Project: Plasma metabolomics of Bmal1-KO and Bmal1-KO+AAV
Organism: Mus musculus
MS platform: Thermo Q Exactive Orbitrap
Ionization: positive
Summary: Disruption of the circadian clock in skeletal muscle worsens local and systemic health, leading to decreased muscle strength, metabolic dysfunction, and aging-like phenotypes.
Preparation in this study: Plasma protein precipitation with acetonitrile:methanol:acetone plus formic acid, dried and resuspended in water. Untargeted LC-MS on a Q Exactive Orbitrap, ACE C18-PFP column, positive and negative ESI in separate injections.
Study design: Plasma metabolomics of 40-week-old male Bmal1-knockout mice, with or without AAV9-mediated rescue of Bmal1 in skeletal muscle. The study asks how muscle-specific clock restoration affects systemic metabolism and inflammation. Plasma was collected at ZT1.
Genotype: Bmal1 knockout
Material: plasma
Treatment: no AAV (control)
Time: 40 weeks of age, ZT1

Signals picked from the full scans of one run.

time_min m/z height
14.80 104.107 1.2e6
14.81 313.142 1.4e6
14.81 279.158 4.1e6
14.81 149.023 3.2e6
14.81 205.085 2.0e6
14.81 424.340 1.3e6
14.81 482.404 1.3e6
14.85 546.351 4.1e6
14.85 310.161 2.5e6
14.86 524.370 1.8e8
14.90 438.378 1.7e6
14.94 329.268 1.1e6
14.95 550.385 1.1e7
14.95 394.351 1.8e6
14.95 572.367 1.2e6
15.01 104.107 1.4e6
15.07 806.567 3.2e6
15.07 350.325 1.1e6
15.10 370.354 1.8e6
15.13 110.020 7.0e6
15.14 199.169 1.2e6
15.19 98.512 2.6e6
15.22 369.350 6.2e6
15.23 355.283 2.0e7
15.23 337.272 5.9e6
15.23 245.226 1.2e6
15.23 263.236 6.0e6
15.23 140.068 1.2e6
15.24 225.618 1.2e6
15.40 355.283 1.2e6
15.49 538.385 2.4e6
15.72 400.341 1.6e6
15.83 329.246 3.5e6
15.90 426.356 3.5e6
16.04 758.567 1.2e7
16.04 785.586 1.1e6
16.06 357.299 1.7e7
16.06 339.288 5.7e6
16.06 265.252 1.8e6
16.07 256.263 1.0e6
16.07 305.246 2.1e6
16.12 315.252 1.3e6
16.18 282.278 3.6e6
16.25 552.400 3.9e6
16.31 810.598 2.2e6
16.32 780.549 4.5e6
16.33 434.228 3.8e6
16.33 281.246 1.5e6
16.44 269.225 1.5e6
16.50 374.362 1.0e6
16.81 226.179 1.7e6
16.82 83.061 1.0e7
16.82 228.195 2.0e6
16.84 338.341 2.2e7
16.91 782.567 8.9e6
16.91 760.578 2.9e6
16.91 808.581 1.5e6
16.91 804.549 1.1e6
16.98 112.018 1.1e6
16.99 111.020 2.7e6
17.00 118.086 3.3e6
17.00 786.597 2.8e6
17.01 140.081 9.3e6
17.01 113.071 6.6e6
17.01 163.097 2.3e6
17.02 98.071 1.2e6
17.02 100.063 1.6e7
17.02 85.040 7.3e6
17.02 72.069 2.6e6
17.03 124.087 1.7e8
17.03 99.055 8.1e6
17.03 112.051 3.4e6
17.03 125.084 1.7e6
17.03 197.103 1.5e6
17.03 179.092 6.8e6
17.03 81.045 4.7e6
17.03 139.074 2.7e6
17.03 123.079 7.0e7
17.03 82.053 1.7e7
